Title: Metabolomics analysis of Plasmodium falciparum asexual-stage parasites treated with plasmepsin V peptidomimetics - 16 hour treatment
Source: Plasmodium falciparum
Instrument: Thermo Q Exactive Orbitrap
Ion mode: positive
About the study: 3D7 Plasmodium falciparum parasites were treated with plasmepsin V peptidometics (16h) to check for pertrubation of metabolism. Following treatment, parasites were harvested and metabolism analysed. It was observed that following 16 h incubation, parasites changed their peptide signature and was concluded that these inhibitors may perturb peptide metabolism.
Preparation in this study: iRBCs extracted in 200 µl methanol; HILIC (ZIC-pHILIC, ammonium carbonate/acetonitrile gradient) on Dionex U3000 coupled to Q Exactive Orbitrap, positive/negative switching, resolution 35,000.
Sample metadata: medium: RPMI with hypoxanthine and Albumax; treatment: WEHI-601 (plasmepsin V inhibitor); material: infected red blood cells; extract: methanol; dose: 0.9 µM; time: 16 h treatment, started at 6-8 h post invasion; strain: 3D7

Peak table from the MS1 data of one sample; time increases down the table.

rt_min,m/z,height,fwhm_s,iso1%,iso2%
8.29,342.265,5.2e4,19,-,-
8.29,786.596,4.7e4,10,-,-
8.29,633.850,4.6e4,18,-,-
8.29,300.705,4.2e4,10,-,-
8.29,232.034,4.2e4,8,-,-
8.29,95.060,3.7e4,29,-,-
8.29,365.205,3.5e4,23,-,-
8.31,1030.775,1.1e5,62,-,-
8.31,937.772,8.9e4,14,-,-
8.31,592.831,6.3e4,15,-,-
8.31,158.154,4.9e4,15,-,-
8.31,928.754,4.3e4,10,-,-
8.31,748.329,4.2e4,8,-,-
8.31,259.165,3.9e4,24,-,-
8.31,1273.696,3.7e4,9,-,-
8.33,342.245,3.3e4,7,-,-
8.34,180.065,1.1e5,19,-,-
8.34,106.971,8.7e4,15,-,-
8.34,365.127,8.2e4,14,-,-
8.34,1074.736,5.8e4,16,-,-
8.34,352.754,5.6e4,10,-,-
8.34,841.713,4.5e4,19,-,-
8.36,274.934,1.9e5,119,-,-
8.36,223.096,1.6e5,159,-,-
8.36,276.180,7.2e4,13,-,-
8.36,305.124,5.1e4,16,-,-
8.37,530.828,6.2e4,8,-,-
8.37,177.055,3.5e4,26,-,-
8.39,486.868,1.9e5,118,-,-
8.39,906.773,1.0e5,31,-,-
8.39,163.133,3.7e4,9,-,-
8.40,464.835,5.9e4,6,-,-
8.40,169.949,4.0e4,6,-,-
8.42,843.300,5.4e4,12,-,-
8.44,674.836,1.9e5,86,-,-
8.44,811.801,9.4e4,48,-,-
8.44,357.282,7.1e4,48,-,-
8.44,185.042,5.5e4,7,-,-
8.44,1242.706,5.5e4,8,-,-
8.44,1125.745,3.9e4,14,-,-
8.45,1220.718,9.7e4,56,-,-
8.45,130.966,6.2e4,16,-,-
8.45,134.027,3.3e4,10,-,-
8.47,230.247,4.0e4,21,-,-
8.48,314.280,4.8e4,25,-,-
8.48,495.882,4.6e4,9,-,-
8.48,843.802,4.1e4,17,-,-
8.48,791.792,3.7e4,9,-,-
8.48,132.102,3.5e4,13,-,-
8.48,165.055,3.4e4,9,-,-
8.50,242.099,2.1e5,18,9,-
8.50,302.117,8.0e4,10,-,-
8.50,227.219,7.2e4,18,-,-
8.50,864.785,6.6e4,18,-,-
8.50,227.152,5.2e4,7,-,-
8.50,759.821,4.1e4,9,-,-
8.52,268.104,2.0e5,18,-,-
8.52,592.829,6.5e4,5,-,-
8.52,88.076,3.8e4,7,-,-
8.52,235.689,3.6e4,10,-,-
8.52,373.232,3.5e4,22,-,-
8.52,875.772,3.4e4,8,-,-
8.53,227.138,7.4e4,11,-,-
8.53,128.937,6.0e4,6,-,-
8.53,691.417,5.1e4,12,-,-
8.53,1095.742,3.6e4,10,-,-
8.55,979.764,8.4e4,58,-,-
8.55,780.801,5.4e4,18,-,-
8.55,128.963,4.2e4,4,-,-
8.55,152.070,3.9e4,5,-,-
8.56,968.775,2.0e5,112,-,-
8.56,698.543,4.8e4,6,-,-
8.56,231.185,3.7e4,9,-,-
8.56,250.161,3.5e4,11,-,-
8.56,129.102,3.3e4,10,-,-
8.56,424.278,3.2e4,22,-,-
8.58,654.828,1.4e5,122,-,-
8.58,276.195,7.6e4,38,-,-
8.58,392.287,5.9e4,38,-,-
8.58,675.337,4.4e4,14,-,-
8.58,145.097,4.4e4,6,-,-
8.58,453.468,4.0e4,8,-,-
8.58,113.107,3.6e4,11,-,-
8.58,874.302,3.3e4,13,-,-
8.60,245.095,3.5e4,12,-,-
8.60,644.338,3.2e4,5,-,-
8.63,453.277,7.5e4,72,-,-
8.63,340.315,7.1e4,4,-,-
8.63,212.060,6.2e4,6,-,-
8.63,227.151,5.7e4,11,-,-
8.63,160.097,3.7e4,6,-,-
8.63,185.117,3.6e4,9,-,-
8.64,424.863,1.6e5,109,-,-
8.64,915.792,1.0e5,19,-,-
8.64,464.835,5.8e4,13,-,-
8.64,517.865,4.8e4,23,-,-
8.64,317.172,4.0e4,9,-,-
8.64,948.107,3.8e4,11,-,-
8.66,332.258,4.3e4,20,-,-
8.67,885.793,4.7e4,9,-,-
8.67,832.311,4.4e4,8,-,-
8.67,172.116,3.6e4,4,-,-
8.69,340.326,7.6e4,6,-,-
8.69,340.180,7.2e4,5,48,-
8.69,199.169,5.9e4,10,-,-
8.69,227.132,5.4e4,7,-,-
8.69,284.222,5.3e4,44,-,-
8.69,227.212,5.3e4,6,-,-
8.69,212.128,5.0e4,8,-,-
8.69,453.446,4.9e4,5,-,-
8.69,453.258,3.6e4,6,-,-
8.69,294.206,3.3e4,13,-,-
8.69,326.280,3.3e4,23,-,-
8.69,833.783,3.2e4,29,-,-
8.71,1010.766,1.3e5,116,-,-
8.71,302.149,8.5e4,31,-,-
8.72,1116.734,7.3e4,7,-,-
8.72,215.139,4.5e4,29,-,-
8.72,363.245,3.5e4,9,-,-
8.74,1158.721,6.4e4,15,-,-
8.74,843.802,4.8e4,4,-,-
8.74,541.818,4.7e4,7,-,-
8.74,1231.710,4.3e4,7,-,-
8.75,590.855,1.2e5,74,-,-
8.75,506.873,7.4e4,6,-,-
8.75,343.160,5.0e4,10,-,-
8.75,249.206,3.8e4,10,-,-
8.75,183.065,3.5e4,6,-,-
8.77,780.800,6.1e4,10,-,-
8.77,195.065,4.6e4,10,-,-
8.77,444.874,3.6e4,7,-,-
8.79,190.107,6.7e4,15,-,-
8.79,664.347,3.7e4,13,-,-
8.80,926.784,1.8e5,89,-,-
8.80,151.061,8.9e4,13,-,-
8.80,1179.729,4.3e4,6,-,-
8.80,340.315,4.3e4,12,-,-
8.82,800.810,2.8e5,124,-,-
8.82,1011.266,4.0e4,26,-,-
8.83,106.971,7.4e4,16,-,-
8.85,128.958,5.4e4,6,-,-
8.85,832.311,5.1e4,13,-,-
8.85,916.293,4.4e4,9,-,-
8.85,128.070,4.3e4,13,-,-
8.85,801.312,4.0e4,8,-,-
8.85,497.855,3.8e4,8,-,-
8.85,266.150,3.6e4,15,-,-
8.85,173.128,3.4e4,4,-,-
8.87,579.864,1.2e5,38,-,-
8.87,130.966,6.0e4,4,-,-
8.87,132.065,5.1e4,19,-,-
8.87,205.086,3.5e4,22,-,-
8.87,106.086,3.2e4,18,-,-
8.88,559.856,6.6e4,8,-,-
8.88,383.120,5.1e4,10,-,-
8.88,497.337,3.8e4,9,-,-
8.88,969.777,3.4e4,4,-,-
8.88,372.248,3.3e4,22,-,-
8.88,940.778,3.3e4,14,-,-
8.90,227.199,5.6e4,8,-,-
8.90,158.154,4.9e4,13,-,-
8.90,235.921,3.7e4,11,-,-
8.91,1011.761,5.8e4,6,-,-
8.91,159.149,4.4e4,21,-,-
8.93,361.139,2.0e5,13,31,-
8.93,873.801,1.4e5,71,-,-
8.93,539.847,5.9e4,27,-,-
8.93,227.138,5.5e4,13,-,-
8.93,239.089,4.9e4,12,-,-
8.93,453.237,4.7e4,21,-,-
8.93,212.062,3.9e4,12,-,-
8.93,280.162,3.6e4,17,-,-
8.95,727.818,1.2e5,52,-,-
8.95,1178.728,8.0e4,27,-,-
8.95,1083.755,6.5e4,16,-,-
8.95,466.844,5.7e4,9,-,-
8.95,218.110,5.2e4,23,-,-
8.95,475.873,4.4e4,18,-,-
8.96,413.790,7.3e4,25,-,-
8.96,948.765,6.7e4,20,-,-
8.96,801.812,4.7e4,8,-,-
8.96,969.275,4.2e4,17,-,-
8.96,874.301,3.8e4,14,-,-
8.98,758.819,1.8e5,49,-,-
8.98,387.248,4.3e4,10,-,-
8.98,302.565,4.1e4,8,-,-
8.98,788.608,3.8e4,10,-,-
8.98,633.348,3.6e4,10,-,-
8.99,537.874,1.0e5,10,-,-
8.99,895.783,9.4e4,30,-,-
8.99,1094.746,9.2e4,30,-,-
8.99,276.196,7.1e4,39,-,-
8.99,166.975,6.1e4,32,-,-
8.99,340.203,4.7e4,14,-,-
8.99,1116.069,4.3e4,7,-,-
8.99,1200.715,3.9e4,11,-,-
9.01,633.849,5.4e4,6,-,-
9.01,414.234,5.4e4,15,-,-
9.01,759.321,4.2e4,6,-,-
9.01,1053.260,4.2e4,8,-,-
